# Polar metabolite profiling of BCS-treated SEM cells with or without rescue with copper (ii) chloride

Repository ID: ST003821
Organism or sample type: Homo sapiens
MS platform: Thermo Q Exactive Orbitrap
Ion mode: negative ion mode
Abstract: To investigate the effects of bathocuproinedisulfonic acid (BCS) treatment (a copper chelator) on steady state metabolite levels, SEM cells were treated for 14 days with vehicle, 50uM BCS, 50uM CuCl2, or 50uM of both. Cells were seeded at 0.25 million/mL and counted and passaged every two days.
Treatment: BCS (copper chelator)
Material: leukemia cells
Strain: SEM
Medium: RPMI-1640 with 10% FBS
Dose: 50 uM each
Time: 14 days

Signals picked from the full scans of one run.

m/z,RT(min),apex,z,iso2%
130.033,12.60,2.4e5,-,-
199.098,12.60,1.2e5,-,-
288.917,12.60,1.1e5,-,-
361.042,12.60,1.0e5,-,-
326.061,12.62,1.4e6,1,-
631.150,12.62,3.8e5,1,-
243.062,12.62,3.0e5,-,-
609.168,12.63,6.4e5,1,5
245.030,12.63,5.9e5,1,-
133.014,12.63,4.7e5,-,-
287.052,12.63,3.5e5,1,19
146.046,12.63,2.2e5,-,-
342.035,12.63,1.7e5,-,-
337.041,12.63,1.7e5,1,34
385.042,12.63,1.5e5,-,-
402.056,12.63,1.4e5,-,-
408.981,12.63,1.3e5,-,-
653.131,12.63,1.3e5,1,-
700.055,12.63,1.2e5,-,-
486.030,12.63,1.2e5,1,-
136.040,12.63,1.1e5,-,-
157.051,12.63,1.1e5,-,-
127.004,12.66,3.2e5,-,-
348.043,12.66,3.0e5,-,-
343.031,12.68,2.0e5,1,-
317.052,12.70,1.2e5,-,-
201.004,12.71,3.0e5,-,-
289.020,12.71,2.9e5,1,-
327.036,12.71,2.1e5,1,-
307.031,12.71,1.1e5,-,-
275.041,12.73,3.2e5,-,-
283.046,12.73,1.6e5,-,-
209.030,12.73,1.5e5,-,-
99.009,12.73,1.1e5,-,-
209.009,12.76,3.0e5,-,-
161.009,12.78,2.1e5,-,-
201.041,12.78,1.1e5,-,-
255.015,12.80,1.8e5,-,-
357.047,12.81,7.1e5,1,-
545.065,12.81,2.6e5,1,-
422.088,12.81,2.3e5,-,-
219.015,12.81,1.9e5,-,-
305.052,12.81,1.9e5,1,-
295.886,12.81,1.6e5,-,-
297.883,12.81,1.4e5,-,-
236.037,12.81,1.1e5,-,-
134.047,12.83,1.0e5,-,-
276.932,12.88,1.8e5,-,-
169.014,12.88,1.2e5,-,-
116.983,12.96,1.5e6,1,-
236.020,12.96,1.4e5,1,-
363.057,12.96,1.0e5,-,-
251.974,12.98,1.7e5,-,-
250.966,12.98,1.0e5,-,-
189.004,12.99,7.4e5,1,-
197.009,12.99,3.0e5,-,-
313.057,12.99,2.7e5,-,-
233.031,13.01,4.0e5,1,-
198.005,13.01,1.4e5,-,-
375.058,13.04,3.3e5,1,-
353.037,13.04,3.1e5,1,-
145.014,13.04,2.0e5,-,-
381.032,13.06,7.9e5,1,-
162.894,13.06,1.1e5,-,-
240.871,13.09,4.4e5,-,-
238.870,13.09,3.1e5,-,-
236.871,13.09,1.7e5,-,-
170.994,13.09,1.1e5,-,-
543.952,13.11,1.1e6,1,16
345.047,13.11,1.9e5,-,-
574.908,13.11,1.5e5,1,-
271.010,13.11,3.8e5,1,-
237.871,13.11,2.8e5,-,-
234.872,13.11,2.7e5,-,-
309.047,13.11,2.3e5,1,-
242.873,13.11,1.7e5,-,-
331.031,13.11,1.1e5,-,-
271.473,13.14,4.5e5,-,-
273.025,13.14,4.2e5,1,-
544.953,13.14,2.8e5,-,-
565.937,13.14,2.0e5,-,-
442.018,13.14,1.7e5,-,-
239.872,13.14,1.6e5,-,-
559.933,13.14,1.2e5,1,-
579.029,13.16,2.6e5,1,-
243.015,13.16,1.3e5,-,-
231.015,13.19,8.6e5,1,-
405.068,13.19,1.2e5,-,-
159.030,13.21,8.6e5,1,-
261.025,13.21,5.1e5,1,-
229.959,13.21,2.5e5,-,-
245.030,13.21,2.3e5,-,-
189.041,13.24,2.2e5,-,-
313.998,13.29,4.0e5,-,-
375.105,13.31,1.6e5,1,-
303.015,13.32,1.2e5,-,-
203.020,13.34,1.7e5,-,-
211.025,13.34,1.5e5,-,-
125.024,13.34,1.5e5,-,-
151.004,13.34,1.4e5,-,-
287.041,13.34,1.1e5,-,-
235.954,13.34,1.1e5,-,-
255.015,13.36,5.5e5,1,-
166.055,13.37,6.7e5,-,-
215.997,13.39,3.0e5,-,-
257.031,13.39,2.1e5,-,-
215.020,13.44,1.1e5,-,-
213.004,13.49,2.2e5,-,-
220.025,13.49,1.0e5,-,-
140.983,13.60,6.0e5,-,-
225.004,13.62,1.1e5,-,-
231.948,13.62,1.0e5,-,-
193.014,13.65,2.2e5,-,-
258.921,13.67,3.0e5,-,-
166.054,13.80,6.8e5,-,-
135.971,13.83,1.2e5,-,-
302.052,13.93,1.4e6,1,2
342.045,13.93,4.3e5,1,-
240.052,13.93,2.5e5,1,-
364.027,13.93,1.2e5,-,-
145.098,13.95,1.5e5,-,-
157.014,13.98,1.6e5,-,-
153.113,14.00,4.1e5,-,-
259.010,14.11,1.8e5,1,-
228.932,14.28,1.1e5,-,-
350.861,14.36,1.6e5,-,-
195.906,14.38,4.8e5,1,-
116.929,14.41,1.9e6,-,-
117.929,14.41,2.1e5,-,-
272.883,14.46,8.9e5,-,-
192.912,14.46,1.6e5,-,-
196.903,14.46,1.4e5,-,-
273.883,14.48,1.8e5,-,-
131.083,14.49,1.1e6,1,-
293.176,14.49,1.1e6,1,-
154.062,14.49,2.2e5,-,-
195.087,14.51,6.9e5,-,-
89.024,14.51,6.2e5,-,-
163.074,14.51,5.0e5,-,-
178.060,14.51,3.0e5,-,-
369.199,14.51,2.4e5,-,-
235.079,14.51,2.1e5,-,-
156.078,14.51,1.3e5,-,-
182.110,14.51,1.2e5,-,-
138.094,14.54,4.2e5,-,-
187.071,14.54,1.0e5,-,-
379.207,14.55,1.9e5,-,-
205.095,14.56,2.8e5,-,-
221.155,14.56,1.1e5,-,-
233.972,14.61,1.1e5,-,-
237.125,14.63,1.9e5,-,-
166.054,14.64,6.7e5,-,-
209.009,14.79,1.2e5,-,-
166.054,14.89,6.6e5,-,-
298.914,15.04,1.9e5,-,-
320.896,15.04,1.2e5,-,-
166.055,15.07,7.1e5,-,-
89.024,15.07,6.3e5,-,-
381.970,15.16,2.1e5,-,-
174.955,15.22,2.1e5,-,-
381.988,15.27,1.1e5,1,-
166.055,15.30,6.9e5,-,-
89.024,15.40,5.9e5,-,-
80.965,15.42,4.6e5,-,-
213.982,15.42,2.4e5,-,-
378.989,15.45,3.6e5,1,-
155.947,15.50,1.1e5,-,-
80.965,15.53,4.5e5,-,-
194.940,15.58,1.3e5,-,-
173.958,15.60,3.3e5,-,-
89.024,15.68,6.2e5,-,-
292.892,15.70,1.8e5,-,-
336.899,15.71,1.9e5,-,-
444.948,15.72,4.5e5,-,-
245.954,15.73,1.5e5,-,-
166.055,15.81,6.6e5,-,-
351.003,15.86,1.8e5,-,-
89.024,15.91,5.9e5,-,-
170.997,15.96,1.9e5,-,-
208.935,15.96,1.2e5,-,-
154.948,15.99,1.1e6,-,-
80.965,15.99,4.3e5,-,-
138.020,16.06,7.1e5,-,-
166.055,16.06,6.7e5,-,-
156.943,16.09,2.1e5,-,-
232.925,16.16,5.7e5,-,-
214.984,16.16,1.3e5,-,-
231.975,16.24,4.1e5,1,14
138.020,16.29,7.0e5,-,-
310.902,16.32,1.7e5,-,-
406.903,16.34,7.8e5,-,-
467.142,16.41,1.5e5,-,-
407.903,16.42,1.6e5,-,-
261.966,16.44,6.8e5,-,-
89.024,16.44,5.4e5,-,-
484.880,16.44,1.7e5,1,-
408.900,16.47,1.1e5,-,-
166.055,16.52,6.6e5,-,-
112.986,16.52,1.4e5,-,-
89.024,16.57,5.5e5,-,-
313.931,16.75,1.0e5,-,-
80.965,16.85,4.8e5,-,-
90.971,16.85,2.3e5,-,-
89.024,16.88,6.0e5,-,-
166.055,16.98,6.7e5,-,-
328.926,17.08,6.2e5,-,-
89.024,17.21,5.6e5,-,-
392.864,17.26,1.4e5,-,-
329.925,17.26,1.0e5,-,-
166.055,17.29,6.5e5,-,-
250.948,17.39,3.9e5,-,-
94.993,17.44,5.1e5,-,-
80.965,17.44,4.3e5,-,-
89.024,17.57,5.2e5,-,-
80.965,17.70,4.0e5,-,-
314.886,17.70,2.7e5,-,-
89.024,17.78,5.7e5,-,-
80.965,17.80,4.1e5,-,-
166.054,17.83,6.3e5,-,-
129.092,17.83,4.1e5,-,-
172.970,17.83,3.0e5,-,-
154.960,17.90,2.3e5,-,-
180.958,17.95,1.2e5,-,-
354.879,17.98,1.6e5,-,-
100.986,18.06,3.6e5,-,-
254.919,18.06,2.3e5,-,-
262.908,18.10,1.1e5,-,-
94.993,18.11,5.9e5,-,-
204.913,18.11,1.5e5,-,-
194.953,18.11,1.2e5,-,-
376.861,18.13,1.5e5,-,-
310.878,18.19,1.6e5,-,-
169.098,18.21,1.1e5,-,-
134.986,18.29,1.5e5,-,-
792.246,18.29,1.4e5,-,-
89.024,18.31,6.1e5,-,-
82.974,18.34,1.7e5,-,-
113.061,18.34,1.2e5,-,-
825.064,18.36,2.6e5,-,-
979.348,18.36,2.1e5,-,-
790.076,18.36,1.1e5,-,-
966.016,18.39,1.9e5,-,-
364.874,18.39,1.4e5,-,-
873.717,18.39,1.3e5,-,-
246.930,18.39,1.1e5,-,-
162.953,18.41,7.6e5,-,-
80.965,18.41,4.6e5,-,-
240.950,18.41,1.7e5,-,-
226.018,18.41,1.4e5,-,-
79.865,18.41,1.3e5,-,-
838.064,18.43,6.5e5,-,-
228.942,18.43,5.9e5,-,-
162.904,18.43,4.9e5,-,-
124.972,18.43,3.9e5,-,-
120.972,18.43,3.1e5,-,-
222.915,18.43,1.5e5,-,-
168.082,18.43,1.4e5,-,-
567.831,18.43,1.1e5,-,-
416.842,18.45,1.1e5,-,-
91.639,18.46,3.7e5,-,-
944.026,18.46,3.5e5,-,-
315.402,18.46,2.4e5,-,-
232.925,18.46,2.4e5,-,-
369.386,18.46,1.6e5,-,-
574.821,18.46,1.4e5,-,-
348.888,18.48,1.1e6,-,-
203.987,18.48,8.7e5,-,-
228.923,18.48,8.0e5,-,-
313.918,18.48,7.2e5,-,-
138.020,18.48,7.2e5,-,-
864.724,18.48,6.6e5,-,-
547.828,18.48,5.7e5,-,-
970.689,18.48,5.2e5,-,-
207.953,18.48,5.1e5,-,-
792.246,18.48,5.1e5,-,-
666.784,18.48,4.5e5,-,-
211.953,18.48,3.1e5,-,-
412.886,18.48,2.1e5,-,-
295.038,18.48,2.0e5,-,-
261.149,18.48,1.9e5,-,-
150.962,18.48,1.8e5,-,-
373.885,18.48,1.7e5,-,-
73.978,18.48,1.4e5,-,-
328.879,18.48,1.4e5,-,-
343.897,18.50,9.7e5,-,-
269.928,18.50,6.9e5,-,-
633.297,18.50,5.6e5,-,-
228.956,18.50,2.3e5,-,-
294.938,18.50,2.0e5,-,-
310.935,18.51,1.8e6,-,-
190.955,18.51,1.2e6,-,-
758.759,18.51,8.3e5,-,-
754.088,18.51,7.3e5,-,-
228.944,18.51,7.1e5,-,-
739.261,18.51,5.6e5,2,-
145.984,18.51,5.3e5,-,-
449.862,18.51,5.1e5,-,-
696.776,18.51,3.8e5,-,-
99.006,18.51,3.5e5,-,-
653.798,18.51,2.7e5,-,-
375.923,18.51,2.7e5,-,-
383.889,18.51,2.5e5,-,-
228.913,18.51,2.2e5,-,-
527.331,18.51,2.0e5,-,-
164.978,18.51,1.9e5,-,-
481.887,18.51,1.8e5,-,-
692.787,18.51,1.8e5,-,-
438.865,18.51,1.7e5,-,-
400.650,18.51,1.7e5,-,-
230.947,18.51,1.7e5,-,-
293.919,18.51,1.5e5,-,-
83.726,18.51,1.5e5,-,-
403.877,18.51,1.4e5,-,-
434.854,18.51,1.2e5,-,-
560.317,18.53,6.9e5,2,-
286.891,18.53,2.4e5,-,-
334.854,18.53,2.3e5,-,-
228.908,18.53,2.3e5,-,-
294.869,18.53,2.2e5,-,-
420.864,18.53,1.8e5,-,-
295.907,18.53,1.9e6,-,-
484.850,18.53,1.6e6,-,-
453.850,18.53,1.5e6,1,-
336.901,18.53,1.4e6,-,-
613.803,18.53,1.2e6,-,-
908.712,18.53,1.2e6,-,-
897.710,18.53,1.1e6,-,-
686.281,18.53,5.9e5,2,-
654.790,18.53,5.7e5,-,-
295.405,18.53,5.4e5,-,-
873.383,18.53,5.2e5,-,-
220.179,18.53,5.1e5,-,-
683.444,18.53,5.0e5,-,-
580.314,18.53,4.8e5,-,-
732.095,18.53,4.7e5,-,-
91.639,18.53,4.4e5,-,-
548.829,18.53,4.3e5,-,-
522.863,18.53,3.9e5,-,-
384.876,18.53,3.9e5,-,-
356.904,18.53,3.6e5,-,-
386.881,18.53,3.6e5,-,-
555.827,18.53,3.2e5,-,-
79.865,18.53,3.0e5,-,-
168.973,18.53,2.6e5,-,-
931.196,18.53,2.5e5,-,-
590.815,18.53,2.1e5,-,-
655.291,18.53,1.9e5,-,-
600.817,18.53,1.6e5,-,-
85.752,18.53,1.4e5,-,-
249.171,18.53,1.3e5,-,-
362.891,18.55,6.9e5,-,-
648.121,18.55,1.4e5,-,-
368.384,18.56,1.8e6,2,-
416.899,18.56,1.3e6,-,-
877.714,18.56,1.2e6,-,-
789.409,18.56,8.0e5,-,-
296.908,18.56,7.9e5,-,-
860.054,18.56,7.7e5,-,-
237.932,18.56,7.7e5,-,-
719.266,18.56,7.5e5,-,-
176.976,18.56,5.6e5,-,-
156.955,18.56,4.9e5,-,-
772.250,18.56,4.7e5,2,-
468.855,18.56,4.3e5,-,-
314.919,18.56,4.1e5,-,-
878.216,18.56,3.9e5,-,-
303.909,18.56,3.8e5,-,-
378.886,18.56,3.6e5,-,-
389.877,18.56,3.3e5,-,-
789.743,18.56,3.3e5,-,-
180.926,18.56,3.2e5,-,-
101.989,18.56,3.1e5,-,-
825.231,18.56,2.6e5,-,-
167.961,18.56,2.5e5,-,-
439.863,18.56,2.4e5,-,-
394.852,18.56,2.1e5,-,-
400.656,18.56,1.8e5,-,-
388.887,18.56,1.5e5,-,-
100.219,18.56,1.5e5,-,-
76.200,18.56,1.5e5,-,-
652.791,18.57,1.9e6,-,-
230.936,18.57,1.7e6,-,-
526.828,18.57,9.3e5,-,-
482.871,18.57,8.5e5,-,-
666.282,18.57,6.1e5,-,-
400.923,18.57,3.4e5,-,-
372.894,18.57,3.3e5,-,-
844.729,18.58,1.8e6,-,-
277.925,18.58,1.6e6,-,-
376.907,18.58,1.5e6,1,-
80.012,18.58,1.5e6,-,-
269.958,18.58,1.3e6,-,-
256.927,18.58,1.1e6,-,-
802.742,18.58,1.1e6,-,-
296.920,18.58,1.1e6,-,-
309.951,18.58,9.4e5,-,-
950.693,18.58,7.9e5,-,-
767.419,18.58,7.8e5,-,-
182.989,18.58,7.5e5,-,-
983.678,18.58,7.2e5,-,-
